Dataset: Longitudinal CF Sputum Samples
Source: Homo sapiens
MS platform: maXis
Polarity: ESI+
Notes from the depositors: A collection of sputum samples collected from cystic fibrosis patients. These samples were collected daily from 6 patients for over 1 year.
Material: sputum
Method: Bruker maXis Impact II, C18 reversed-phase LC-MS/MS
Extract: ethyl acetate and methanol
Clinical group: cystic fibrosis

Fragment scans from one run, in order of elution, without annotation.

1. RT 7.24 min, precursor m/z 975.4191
<pre>
168.0819[75]
184.0697[107]
341.3180[97]
630.6110[135]
637.3358[67]
758.1888[68]
776.2465[76]
895.4220[79]
971.7065[69]
975.4166[999]
</pre>

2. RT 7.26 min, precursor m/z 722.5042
<pre>
131.0654[100]
177.1093[153]
184.0710[999]
185.0769[144]
247.2043[99]
291.2291[273]
337.2772[250]
380.2437[140]
681.4783[110]
722.4950[110]
</pre>

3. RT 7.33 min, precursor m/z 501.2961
<pre>
341.3040[140]
443.2546[113]
461.2634[999]
462.2610[117]
495.2403[83]
</pre>

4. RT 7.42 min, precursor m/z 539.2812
<pre>
93.0638[153]
121.0940[80]
165.0857[642]
183.0984[539]
201.1126[125]
225.1100[999]
243.1199[231]
256.2630[91]
479.2597[105]
539.2784[124]
</pre>

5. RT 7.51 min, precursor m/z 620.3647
<pre>
91.0523[155]
113.0545[157]
191.1034[999]
251.1255[693]
252.1276[209]
269.1359[254]
333.9489[152]
371.1693[350]
540.0002[466]
541.0104[177]
</pre>

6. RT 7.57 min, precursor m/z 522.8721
<pre>
155.0068[177]
175.1344[88]
184.0706[269]
267.2674[144]
341.3029[999]
354.2982[142]
389.2451[74]
421.2664[104]
447.2916[104]
503.3264[75]
</pre>

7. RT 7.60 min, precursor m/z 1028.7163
<pre>
104.0990[181]
117.0930[143]
231.1678[161]
322.1417[146]
365.2059[171]
607.5667[177]
755.6055[147]
798.6322[174]
1026.4633[167]
1028.7150[999]
</pre>

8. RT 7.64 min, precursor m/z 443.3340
<pre>
151.1086[44]
165.0845[999]
166.0879[42]
181.1177[361]
237.1341[41]
297.2014[147]
325.2392[47]
443.3298[355]
</pre>

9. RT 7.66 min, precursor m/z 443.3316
<pre>
165.0848[999]
166.0860[107]
179.1018[49]
181.1177[345]
297.2023[93]
325.2333[67]
443.3324[232]
</pre>

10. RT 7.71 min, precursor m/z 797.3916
<pre>
184.0703[999]
185.0756[107]
195.0005[58]
243.1361[146]
363.1775[60]
605.5468[103]
608.5616[62]
625.2250[51]
655.5588[133]
797.3932[405]
</pre>

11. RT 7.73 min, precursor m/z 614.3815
<pre>
138.0505[999]
168.0631[516]
169.0667[99]
186.0727[202]
204.0844[426]
264.2647[543]
366.1357[191]
502.5013[127]
520.5126[299]
521.5047[232]
</pre>

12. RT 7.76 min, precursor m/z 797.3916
<pre>
104.1046[61]
184.0703[999]
194.9977[44]
243.1337[119]
303.1575[191]
363.1745[44]
462.2790[41]
797.3914[253]
</pre>

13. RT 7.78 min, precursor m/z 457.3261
<pre>
150.1215[121]
153.1271[60]
163.1156[68]
181.1189[999]
182.1246[68]
208.1288[551]
215.1239[49]
226.1426[438]
329.1446[48]
343.2065[52]
</pre>

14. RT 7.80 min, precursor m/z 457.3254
<pre>
95.0814[173]
109.1037[82]
150.1248[123]
162.1293[78]
163.0015[73]
163.1115[251]
181.1197[999]
183.1233[76]
208.1327[548]
226.1403[699]
</pre>

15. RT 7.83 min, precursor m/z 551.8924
<pre>
117.0850[415]
231.2067[472]
264.1567[510]
291.2086[391]
313.1996[324]
389.2527[293]
447.2956[412]
493.2706[538]
494.2861[350]
549.3245[999]
</pre>

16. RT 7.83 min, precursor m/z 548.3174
<pre>
194.9990[132]
234.1481[350]
252.1532[120]
260.0633[116]
294.1738[103]
389.2495[111]
436.1944[165]
488.2920[149]
489.2978[183]
548.3168[999]
</pre>

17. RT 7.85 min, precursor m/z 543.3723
<pre>
117.0866[146]
234.1468[999]
252.1551[434]
294.1687[761]
312.1778[888]
313.1729[151]
389.2491[386]
447.2972[352]
497.2970[158]
522.5250[260]
</pre>

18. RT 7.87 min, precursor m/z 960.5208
<pre>
237.1197[999]
238.1264[166]
683.3258[167]
686.2750[157]
715.3209[251]
782.3771[176]
792.4212[122]
879.4488[121]
930.4886[121]
956.0468[243]
</pre>

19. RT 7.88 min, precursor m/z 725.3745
<pre>
184.0712[298]
185.0703[153]
337.2743[990]
339.2875[999]
340.2900[166]
390.2781[254]
585.5214[158]
665.3471[290]
666.3563[144]
725.3716[598]
</pre>

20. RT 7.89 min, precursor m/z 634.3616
<pre>
184.0796[95]
214.1568[139]
233.1530[103]
242.1536[97]
260.1671[119]
278.1707[190]
280.0424[96]
320.1829[188]
574.3353[242]
634.3566[999]
</pre>

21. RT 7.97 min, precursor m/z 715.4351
<pre>
184.0713[999]
204.0829[124]
240.1700[172]
242.1407[156]
286.1795[320]
304.1836[152]
346.2074[319]
466.2404[119]
484.2559[226]
575.4896[137]
</pre>

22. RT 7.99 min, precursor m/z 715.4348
<pre>
184.0695[999]
240.1749[122]
259.1636[144]
286.1805[250]
287.1804[108]
304.1830[204]
365.2112[111]
466.2472[205]
577.5142[129]
660.3734[181]
</pre>

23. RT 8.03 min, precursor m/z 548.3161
<pre>
134.0598[116]
174.1257[353]
188.1414[166]
223.0986[133]
283.0766[118]
294.1763[137]
376.1681[132]
428.2746[263]
488.3017[423]
548.3175[999]
</pre>

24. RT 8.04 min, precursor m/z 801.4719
<pre>
109.1003[41]
184.0710[999]
185.0755[122]
266.1847[42]
312.1906[118]
330.2060[56]
373.2199[57]
605.5430[49]
606.5473[45]
798.6260[46]
</pre>

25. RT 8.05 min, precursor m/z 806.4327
<pre>
133.0793[94]
184.0715[719]
185.0711[107]
337.2721[164]
361.2723[152]
369.2794[105]
605.5526[254]
606.5493[108]
625.5067[238]
806.4272[999]
</pre>

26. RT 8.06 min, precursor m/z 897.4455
<pre>
184.0693[293]
336.2810[80]
428.1780[84]
428.2743[83]
738.0068[83]
849.0222[89]
893.4846[95]
894.4813[82]
895.4662[189]
897.4373[999]
</pre>

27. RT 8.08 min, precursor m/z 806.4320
<pre>
184.0693[795]
207.9945[211]
312.1939[135]
314.1972[150]
369.2780[81]
605.5521[102]
625.5237[117]
746.4201[117]
749.5074[128]
806.4280[999]
</pre>

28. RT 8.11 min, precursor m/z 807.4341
<pre>
146.9781[213]
184.0715[999]
337.2665[159]
361.2718[221]
603.5334[207]
605.5451[156]
625.5153[357]
626.5204[159]
749.5141[238]
807.4246[294]
</pre>

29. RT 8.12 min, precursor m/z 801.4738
<pre>
138.0529[70]
184.0704[999]
185.0777[51]
194.9991[77]
312.1949[128]
330.2057[46]
372.2163[91]
552.2830[96]
605.5562[45]
798.6268[51]
</pre>

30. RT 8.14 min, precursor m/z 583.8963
<pre>
105.0293[172]
233.1689[154]
331.2032[182]
340.3160[245]
379.2094[192]
389.2552[293]
396.2398[172]
447.2923[251]
505.3290[311]
583.8943[999]
</pre>

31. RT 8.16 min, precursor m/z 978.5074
<pre>
305.1554[111]
370.2076[106]
421.3088[109]
444.2461[89]
481.3235[89]
510.8123[108]
541.3374[129]
729.3348[115]
922.4897[87]
978.4987[999]
</pre>

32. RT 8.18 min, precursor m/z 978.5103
<pre>
138.0977[73]
204.0799[95]
421.3006[102]
424.2469[81]
429.2331[71]
481.3393[95]
485.2727[72]
502.2717[93]
545.2986[72]
978.5007[999]
</pre>

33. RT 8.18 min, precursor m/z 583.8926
<pre>
86.0903[208]
117.0945[315]
175.1266[500]
186.1202[279]
263.1234[235]
389.2498[469]
445.2737[245]
447.2932[268]
506.3359[212]
583.8934[999]
</pre>

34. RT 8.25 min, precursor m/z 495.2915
<pre>
131.1313[72]
173.1292[999]
174.1308[217]
185.1329[182]
223.1607[108]
255.2114[183]
327.2301[146]
435.2668[98]
438.2660[76]
495.2928[206]
</pre>

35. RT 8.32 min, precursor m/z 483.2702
<pre>
93.0663[82]
149.0231[79]
178.1185[76]
190.1247[75]
272.9419[84]
309.1617[81]
314.1999[115]
341.2966[71]
481.2601[72]
483.2725[999]
</pre>

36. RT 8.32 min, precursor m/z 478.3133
<pre>
147.1130[67]
167.0483[73]
171.1145[104]
173.1273[66]
230.9313[79]
241.1933[999]
242.1929[206]
251.0440[139]
252.0457[97]
307.1095[135]
</pre>

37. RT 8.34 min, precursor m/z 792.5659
<pre>
184.0706[625]
339.2882[44]
341.3048[46]
352.2821[60]
603.5316[76]
604.5377[56]
605.5490[999]
606.5528[479]
607.5537[118]
</pre>

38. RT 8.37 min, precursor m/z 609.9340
<pre>
97.0580[305]
117.0863[999]
157.1244[417]
233.1717[919]
349.2576[300]
389.2502[705]
447.2968[390]
448.3044[372]
505.3365[507]
563.3804[314]
</pre>

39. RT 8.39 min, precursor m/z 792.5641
<pre>
184.0706[612]
185.0731[76]
265.2540[56]
267.2640[60]
352.2809[53]
604.5389[78]
605.5492[999]
606.5528[609]
607.5573[108]
788.6111[43]
</pre>

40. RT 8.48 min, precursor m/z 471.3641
<pre>
165.0855[999]
166.0853[118]
181.1163[804]
182.1166[99]
325.2323[320]
326.2367[50]
469.3147[67]
</pre>

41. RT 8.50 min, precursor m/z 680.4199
<pre>
184.0704[219]
439.2058[50]
495.2674[348]
551.3242[307]
552.3355[62]
607.3923[262]
608.3944[111]
663.4597[193]
664.4567[175]
680.4177[999]
</pre>

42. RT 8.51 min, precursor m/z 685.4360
<pre>
124.9917[32]
184.0703[304]
211.2027[36]
351.1703[45]
497.2699[32]
608.3809[37]
609.3825[43]
622.3525[32]
682.4179[44]
685.4325[999]
</pre>

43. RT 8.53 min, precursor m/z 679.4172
<pre>
184.0701[638]
495.2676[409]
495.4084[158]
496.2637[173]
551.3304[919]
607.3882[999]
608.3953[162]
663.4487[502]
664.4628[174]
679.4175[410]
</pre>

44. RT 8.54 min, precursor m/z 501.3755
<pre>
165.0850[999]
166.0869[86]
181.1179[277]
199.0927[53]
253.1734[100]
325.2313[162]
326.2391[65]
</pre>

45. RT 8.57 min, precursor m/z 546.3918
<pre>
119.0802[352]
121.0965[70]
133.0626[72]
135.0730[64]
374.3796[999]
375.3801[216]
392.3868[580]
472.3600[103]
528.3828[78]
546.3909[166]
</pre>

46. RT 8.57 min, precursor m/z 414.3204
<pre>
85.0426[143]
100.0353[174]
102.0492[999]
124.1099[87]
154.0470[172]
162.0725[187]
171.0692[92]
172.0567[871]
206.9216[89]
214.1981[108]
</pre>

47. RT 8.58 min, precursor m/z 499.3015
<pre>
95.0851[36]
163.1141[50]
165.0849[346]
181.1172[141]
193.1182[35]
208.1319[86]
234.1090[32]
236.1257[135]
351.1854[33]
499.3025[999]
</pre>

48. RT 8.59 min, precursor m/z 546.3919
<pre>
95.0809[71]
119.0807[200]
155.0060[102]
374.3782[999]
375.3810[399]
376.3888[110]
392.3896[383]
393.3936[78]
472.3572[170]
546.3874[133]
</pre>

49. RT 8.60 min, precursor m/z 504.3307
<pre>
135.0801[181]
165.0855[230]
179.0755[195]
181.0853[204]
181.1212[230]
197.0827[479]
198.0790[123]
223.1441[258]
392.2112[236]
504.3243[999]
</pre>

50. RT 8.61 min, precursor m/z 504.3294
<pre>
165.0905[118]
179.0683[118]
181.0830[84]
181.1208[193]
197.0786[304]
208.1288[96]
236.1308[109]
392.2062[170]
393.2007[122]
504.3277[999]
</pre>

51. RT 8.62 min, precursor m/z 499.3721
<pre>
97.0607[89]
150.1254[138]
163.1044[90]
179.0655[75]
181.1207[864]
208.1300[123]
209.1317[125]
236.1263[999]
236.1602[109]
237.1290[90]
</pre>

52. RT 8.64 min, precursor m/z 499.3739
<pre>
123.0791[105]
181.1199[957]
208.1307[279]
209.1333[167]
218.1147[131]
234.1106[105]
235.1187[110]
236.1258[999]
237.1330[130]
254.1380[214]
</pre>

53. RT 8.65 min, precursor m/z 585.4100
<pre>
104.1032[135]
184.0686[118]
205.0916[122]
207.1358[139]
216.1378[119]
223.0970[106]
234.1463[999]
262.1432[440]
280.1519[908]
281.1568[195]
</pre>

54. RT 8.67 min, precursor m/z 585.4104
<pre>
184.0682[122]
207.1318[227]
232.1399[130]
234.1478[787]
240.0961[137]
262.1404[439]
280.1518[999]
353.2084[122]
396.2289[141]
421.2597[231]
</pre>

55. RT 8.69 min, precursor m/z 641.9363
<pre>
291.2178[307]
360.2386[191]
389.2466[192]
447.2956[409]
487.3109[177]
505.3307[382]
506.3324[187]
563.3875[228]
564.3923[201]
641.9408[999]
</pre>

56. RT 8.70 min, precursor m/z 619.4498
<pre>
115.0718[431]
138.0545[733]
149.1271[440]
175.1278[999]
226.1019[500]
269.0978[481]
299.1476[458]
336.0983[600]
351.1531[646]
619.4504[477]
</pre>

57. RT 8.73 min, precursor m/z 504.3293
<pre>
163.1094[186]
190.1207[280]
216.0987[103]
236.1269[224]
254.1368[329]
332.1828[247]
392.2019[203]
444.3057[609]
445.3098[141]
504.3324[999]
</pre>

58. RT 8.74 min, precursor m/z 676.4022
<pre>
247.0246[118]
306.1625[159]
439.2079[146]
495.2671[621]
495.3239[116]
551.3262[522]
607.3960[999]
663.4512[168]
674.3810[135]
676.3978[674]
</pre>

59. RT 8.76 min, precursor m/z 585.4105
<pre>
188.1387[90]
189.1243[110]
216.1365[352]
234.1483[376]
244.1328[164]
262.1427[238]
280.1536[999]
298.1657[191]
354.2292[188]
355.2248[100]
</pre>

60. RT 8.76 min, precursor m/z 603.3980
<pre>
139.1219[68]
155.0983[74]
301.1905[103]
361.2079[173]
389.2031[85]
409.2745[156]
491.2699[98]
543.3652[240]
544.4023[78]
603.3928[999]
</pre>

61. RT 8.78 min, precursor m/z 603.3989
<pre>
144.0598[121]
209.1188[125]
251.1554[116]
325.2090[246]
361.2033[112]
491.2907[137]
492.2676[163]
521.3979[213]
543.3702[375]
603.4019[999]
</pre>

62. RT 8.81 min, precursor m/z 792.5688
<pre>
184.0711[957]
185.0760[69]
265.2518[72]
341.3008[49]
352.2866[68]
603.5339[74]
604.5399[67]
605.5490[999]
606.5514[426]
607.5551[142]
</pre>

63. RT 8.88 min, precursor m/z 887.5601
<pre>
184.0701[758]
226.0297[241]
283.0164[999]
341.3047[357]
606.5480[158]
627.5342[622]
628.5521[318]
629.5446[319]
885.5564[145]
887.5703[154]
</pre>

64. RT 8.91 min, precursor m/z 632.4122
<pre>
309.1482[91]
356.0793[65]
460.2681[77]
461.2699[116]
520.2818[209]
572.3909[212]
573.3925[109]
629.4028[115]
630.4147[65]
632.4138[999]
</pre>

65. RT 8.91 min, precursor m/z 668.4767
<pre>
115.0711[403]
117.0873[796]
175.1302[999]
186.1204[602]
233.1705[748]
361.2086[816]
379.2196[415]
389.2479[372]
418.2705[312]
505.3276[338]
</pre>

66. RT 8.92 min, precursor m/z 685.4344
<pre>
184.0698[22]
435.2866[19]
496.2667[33]
497.2740[26]
553.3452[36]
554.3428[25]
607.4301[30]
609.4005[35]
665.4678[20]
685.4335[999]
</pre>

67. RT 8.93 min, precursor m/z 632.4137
<pre>
280.1554[128]
281.1362[101]
283.1442[114]
408.1621[135]
460.2667[337]
572.4029[129]
573.3907[203]
574.3839[95]
629.4131[139]
632.4119[999]
</pre>

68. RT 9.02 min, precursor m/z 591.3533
<pre>
104.1023[436]
184.0683[231]
235.1356[281]
263.1263[173]
281.1347[258]
282.1456[162]
322.1642[173]
419.2041[164]
531.3190[170]
591.3502[999]
</pre>

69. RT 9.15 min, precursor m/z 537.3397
<pre>
191.1016[167]
218.1141[180]
236.1277[980]
254.1435[276]
282.2813[340]
296.1438[167]
425.2097[279]
477.3253[154]
535.3245[213]
537.3406[999]
</pre>

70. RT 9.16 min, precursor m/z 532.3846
<pre>
118.0816[103]
139.0696[239]
140.0782[103]
153.0565[114]
167.0654[242]
193.0467[213]
213.0733[999]
214.0816[288]
235.0558[117]
269.1366[266]
</pre>

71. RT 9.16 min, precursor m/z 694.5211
<pre>
117.0848[170]
175.1288[203]
184.0714[999]
233.1719[369]
291.2198[192]
331.2098[169]
349.2530[142]
425.3123[148]
465.3433[153]
505.3395[209]
</pre>

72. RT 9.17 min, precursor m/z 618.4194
<pre>
191.0665[258]
221.0809[472]
239.0889[913]
240.0938[458]
311.1611[370]
351.2159[267]
381.2944[296]
402.2880[327]
540.0046[322]
557.3951[999]
</pre>

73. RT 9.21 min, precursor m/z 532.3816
<pre>
149.0583[548]
167.0681[195]
177.0513[162]
185.0794[114]
193.0453[207]
195.0629[462]
211.0574[270]
213.0719[999]
419.2428[115]
532.3818[209]
</pre>

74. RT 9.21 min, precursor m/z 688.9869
<pre>
117.0872[90]
157.1203[105]
184.0698[474]
233.1744[96]
429.2873[111]
447.2947[135]
505.3351[113]
685.4390[937]
686.4413[999]
687.4390[210]
</pre>

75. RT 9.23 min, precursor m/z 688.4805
<pre>
108.0812[44]
184.0688[116]
233.1797[125]
235.1683[51]
291.2145[46]
448.3040[42]
563.4008[43]
621.4154[90]
685.4369[999]
686.4379[643]
</pre>

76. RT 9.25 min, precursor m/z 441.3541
<pre>
125.0190[167]
139.0369[169]
153.1181[82]
184.0720[65]
222.1158[109]
308.0002[73]
309.1230[65]
328.1894[153]
415.1477[65]
441.3506[999]
</pre>

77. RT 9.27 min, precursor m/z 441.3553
<pre>
121.1000[44]
141.0657[40]
143.0359[42]
155.0198[44]
157.0422[47]
158.0563[44]
213.9490[43]
328.1843[111]
329.1849[41]
441.3535[999]
</pre>

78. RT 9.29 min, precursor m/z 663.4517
<pre>
184.0699[999]
439.2050[217]
440.2077[117]
495.2652[895]
496.2658[262]
551.3284[555]
552.3281[355]
607.3782[322]
608.3883[198]
663.4563[214]
</pre>

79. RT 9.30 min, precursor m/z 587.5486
<pre>
104.1023[152]
127.0732[90]
177.0870[144]
184.0701[209]
238.1085[240]
266.0987[120]
418.2130[107]
478.2417[186]
506.3991[90]
587.5494[999]
</pre>

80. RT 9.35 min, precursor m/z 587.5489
<pre>
101.0584[88]
104.1001[136]
124.9948[258]
135.0841[86]
184.0737[263]
221.1093[126]
249.1085[107]
267.1320[154]
323.1330[89]
587.5458[999]
</pre>

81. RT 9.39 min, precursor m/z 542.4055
<pre>
156.0614[556]
167.0673[147]
183.0630[999]
185.0830[180]
240.1217[187]
241.1253[134]
258.1304[669]
370.2536[271]
482.3824[380]
483.3844[142]
</pre>

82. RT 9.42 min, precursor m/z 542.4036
<pre>
139.0704[683]
156.0614[454]
167.0676[486]
183.0584[464]
185.0769[999]
240.1161[372]
258.1317[698]
264.1229[491]
370.2593[653]
482.3789[357]
</pre>

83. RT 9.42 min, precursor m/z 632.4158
<pre>
211.0938[130]
262.1400[92]
290.1360[79]
293.1661[140]
308.1472[205]
520.2750[92]
572.3928[159]
573.3832[85]
630.3959[159]
632.4152[999]
</pre>

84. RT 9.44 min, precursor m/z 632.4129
<pre>
211.0916[674]
271.1172[115]
290.1406[122]
293.1679[223]
308.1497[146]
323.2174[104]
460.2647[135]
572.3914[429]
630.3929[210]
632.4077[999]
</pre>

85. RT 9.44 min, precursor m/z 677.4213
<pre>
247.1327[123]
265.1416[116]
439.2014[138]
495.2639[494]
551.3240[515]
552.3271[131]
607.3900[559]
617.4042[254]
663.4524[516]
677.4234[999]
</pre>

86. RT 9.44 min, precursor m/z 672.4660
<pre>
219.1344[267]
229.1210[195]
247.1317[614]
248.1311[175]
265.1413[999]
266.1406[139]
293.1351[852]
294.1422[102]
311.1490[827]
312.1488[209]
</pre>

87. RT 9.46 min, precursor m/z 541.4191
<pre>
137.0554[136]
163.1045[138]
165.1223[125]
183.0659[151]
190.1180[281]
192.1371[220]
236.1226[195]
238.1090[141]
264.1209[999]
282.1317[235]
</pre>

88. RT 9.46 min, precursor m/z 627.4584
<pre>
209.0842[140]
266.1354[265]
280.1575[291]
290.1438[254]
308.1468[999]
309.1555[174]
456.2911[175]
568.4088[232]
568.4494[142]
569.4339[197]
</pre>

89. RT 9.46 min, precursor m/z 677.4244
<pre>
439.2081[140]
495.2678[749]
551.3276[999]
552.3268[249]
607.3962[919]
608.3885[297]
617.4161[206]
663.4504[753]
664.4638[141]
677.4243[970]
</pre>

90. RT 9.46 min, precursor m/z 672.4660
<pre>
184.0685[205]
217.1608[113]
219.1383[254]
229.1181[117]
247.1339[348]
265.1404[999]
266.1435[259]
293.1352[244]
311.1469[959]
312.1479[156]
</pre>

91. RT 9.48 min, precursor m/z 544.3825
<pre>
147.0400[158]
150.0864[109]
165.0500[224]
168.1027[110]
183.0625[999]
192.1388[118]
264.1227[316]
265.1302[164]
282.1298[123]
434.2510[196]
</pre>

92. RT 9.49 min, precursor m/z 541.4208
<pre>
107.0434[171]
163.1079[128]
165.1233[153]
183.0612[400]
190.1177[417]
192.1354[340]
225.0746[120]
256.1100[113]
262.1057[212]
264.1229[999]
</pre>

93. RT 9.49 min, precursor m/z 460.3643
<pre>
101.1093[73]
109.0628[127]
113.0548[122]
141.0524[999]
142.0482[79]
173.1351[74]
181.0450[126]
254.0712[85]
271.1888[70]
411.1071[72]
</pre>

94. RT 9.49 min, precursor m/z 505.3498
<pre>
150.1319[68]
279.0873[75]
279.1175[65]
281.0912[140]
379.0172[75]
393.2293[274]
394.2260[188]
417.2508[91]
503.3445[260]
505.3472[999]
</pre>

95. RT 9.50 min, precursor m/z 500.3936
<pre>
77.0335[107]
177.0865[312]
179.0689[223]
195.0987[384]
196.1017[116]
221.0794[148]
222.0814[155]
223.0945[999]
224.0955[118]
241.1025[166]
</pre>

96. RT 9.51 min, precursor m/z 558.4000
<pre>
109.0597[154]
151.0724[195]
179.0674[478]
187.0905[106]
191.1741[127]
197.0778[999]
215.0935[189]
241.0674[107]
242.1951[114]
295.1409[107]
</pre>

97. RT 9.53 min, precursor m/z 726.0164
<pre>
184.0708[329]
306.1706[466]
337.2718[999]
339.2879[356]
361.2762[474]
363.2870[668]
542.4860[517]
587.5391[280]
666.4832[607]
667.4777[272]
</pre>

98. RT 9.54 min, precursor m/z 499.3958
<pre>
123.0761[44]
123.1149[44]
193.0905[57]
193.1236[65]
205.1991[52]
223.0921[113]
239.1270[52]
245.2257[50]
252.2257[44]
499.3988[999]
</pre>

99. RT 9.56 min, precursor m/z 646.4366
<pre>
234.1476[74]
262.1444[96]
277.2155[83]
280.1494[81]
281.1596[71]
474.2762[72]
534.2957[91]
535.3109[88]
586.4035[189]
646.4296[999]
</pre>

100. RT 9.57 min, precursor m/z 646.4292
<pre>
207.1336[49]
225.1084[39]
234.1493[82]
262.1439[54]
280.1544[108]
474.2780[84]
534.3132[107]
586.4059[108]
587.4114[37]
646.4291[999]
</pre>

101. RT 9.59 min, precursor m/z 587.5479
<pre>
118.0782[109]
177.0847[407]
184.0713[155]
194.0869[122]
249.1098[145]
279.1191[118]
281.1660[189]
441.3163[106]
529.3747[199]
587.5522[999]
</pre>

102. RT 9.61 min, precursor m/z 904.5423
<pre>
184.0708[874]
355.2567[130]
475.4301[100]
478.2445[132]
479.2382[100]
483.2210[138]
614.4568[130]
627.5413[329]
902.5326[155]
904.5425[999]
</pre>

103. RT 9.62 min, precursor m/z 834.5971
<pre>
184.0709[374]
236.2341[363]
264.2654[540]
361.2722[204]
474.4716[225]
492.4751[999]
493.4837[322]
651.5280[167]
816.5759[210]
817.5776[200]
</pre>

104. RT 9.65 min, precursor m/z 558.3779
<pre>
190.1184[277]
197.0782[403]
208.1307[331]
236.1264[734]
254.1370[357]
334.1217[381]
446.2498[795]
447.2562[495]
500.3693[359]
558.3749[999]
</pre>

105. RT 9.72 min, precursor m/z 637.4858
<pre>
269.1458[426]
278.1317[255]
311.1671[284]
317.1831[926]
335.1966[999]
353.2053[356]
363.2617[381]
381.2747[261]
423.2822[306]
477.3183[337]
</pre>

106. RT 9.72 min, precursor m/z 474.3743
<pre>
123.0780[222]
127.0725[562]
153.0533[267]
155.0045[220]
155.0674[999]
169.0825[228]
191.1374[216]
197.0818[749]
362.2351[452]
471.3382[180]
</pre>

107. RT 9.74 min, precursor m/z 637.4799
<pre>
269.1486[737]
311.1579[899]
317.1851[953]
335.1974[884]
363.2661[999]
381.2718[988]
423.2839[686]
441.2955[658]
553.4214[702]
637.4774[781]
</pre>

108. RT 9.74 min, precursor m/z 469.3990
<pre>
109.0962[185]
136.1086[999]
150.0881[199]
155.1028[224]
164.1040[430]
168.0978[410]
182.1159[727]
200.1257[290]
210.1089[426]
228.1247[597]
</pre>

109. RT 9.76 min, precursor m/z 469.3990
<pre>
136.1086[999]
137.0923[275]
150.0876[361]
155.1032[550]
164.1050[559]
168.0980[365]
182.1132[471]
200.1248[286]
210.1112[485]
228.1215[796]
</pre>

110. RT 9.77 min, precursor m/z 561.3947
<pre>
234.1067[347]
236.1293[401]
252.1195[474]
278.1353[437]
310.3109[340]
372.2503[437]
388.2467[575]
448.2594[675]
500.3748[840]
561.3875[999]
</pre>

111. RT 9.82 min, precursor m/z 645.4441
<pre>
235.1402[91]
278.1393[90]
281.1448[230]
289.1862[131]
462.3351[98]
475.2629[93]
533.3268[112]
561.4027[93]
584.3895[101]
645.4420[999]
</pre>

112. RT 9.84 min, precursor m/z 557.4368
<pre>
208.1286[116]
236.1246[225]
254.1377[292]
255.1257[81]
443.3024[75]
444.3004[96]
447.3496[71]
500.3803[71]
555.4218[77]
557.4398[999]
</pre>

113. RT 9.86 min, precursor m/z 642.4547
<pre>
235.1339[147]
263.1266[230]
281.1343[579]
317.1850[138]
335.1986[157]
388.2469[115]
417.3005[107]
477.3187[999]
478.3298[191]
642.4526[216]
</pre>

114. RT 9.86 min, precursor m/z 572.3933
<pre>
149.0566[193]
177.0846[151]
190.1225[161]
195.0603[204]
239.0539[391]
248.1254[361]
266.1357[149]
400.2445[190]
460.2613[209]
572.3924[999]
</pre>

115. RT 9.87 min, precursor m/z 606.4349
<pre>
217.1221[472]
235.1329[343]
258.1473[528]
276.1562[999]
277.1586[418]
322.1643[608]
336.1774[629]
337.1836[307]
434.2887[586]
606.4376[440]
</pre>

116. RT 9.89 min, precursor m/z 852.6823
<pre>
184.0705[999]
185.0728[158]
852.6745[56]
</pre>

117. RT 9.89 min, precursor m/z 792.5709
<pre>
146.9768[43]
184.0700[999]
185.0740[63]
186.0743[70]
267.2652[47]
605.5497[643]
606.5517[374]
607.5536[81]
653.5517[56]
790.5361[44]
</pre>

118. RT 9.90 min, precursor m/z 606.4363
<pre>
217.1202[349]
235.1317[303]
258.1470[674]
276.1573[999]
277.1581[183]
322.1645[642]
336.1803[635]
364.1755[186]
434.2898[459]
606.4352[576]
</pre>
